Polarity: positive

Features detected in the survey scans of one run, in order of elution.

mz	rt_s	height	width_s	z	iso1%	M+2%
469.892	1026	2.2e1	2	-	-	-
659.578	1026	2.1e1	4	-	-	-
869.393	1026	1.6e1	4	-	-	-
694.453	1026	7.4e1	4	-	-	-
536.479	1026	6.0e1	7	-	-	-
413.252	1026	5.9e1	15	-	-	-
581.545	1026	5.2e1	5	-	-	-
621.573	1026	4.9e1	10	-	-	-
637.611	1026	4.8e1	5	-	-	-
430.886	1026	4.1e1	3	-	-	-
535.471	1026	3.4e1	4	-	-	-
575.486	1026	3.4e1	6	-	-	-
716.651	1026	3.3e1	5	-	-	-
627.494	1026	3.2e1	6	-	-	-
728.652	1026	3.1e1	5	-	-	-
265.960	1027	6.4e1	4	-	-	-
666.638	1027	4.9e1	10	-	-	-
591.523	1027	4.8e1	5	-	-	-
633.566	1027	4.6e1	6	-	-	-
587.479	1027	3.8e1	17	-	-	-
641.537	1027	3.7e1	11	-	-	-
549.480	1027	3.4e1	8	-	-	-
687.608	1027	2.9e1	5	-	-	-
629.514	1027	2.8e1	4	-	-	-
565.505	1027	5.9e1	10	-	-	-
628.542	1027	4.8e1	5	-	-	-
537.487	1027	3.4e1	4	-	-	-
217.101	1027	1.5e1	5	-	-	-
550.493	1028	7.3e1	16	-	-	-
607.556	1028	5.7e1	13	-	-	-
560.466	1028	4.5e1	11	-	-	-
667.619	1028	3.0e1	4	-	-	-
581.539	1028	5.7e1	14	-	-	-
595.557	1028	5.5e1	11	-	-	-
658.577	1028	5.1e1	4	-	-	-
526.495	1028	5.0e1	21	-	-	-
524.483	1028	4.8e1	11	-	-	-
560.484	1028	4.4e1	3	-	-	-
615.505	1028	4.0e1	7	-	-	-
129.992	1028	3.3e1	10	-	-	-
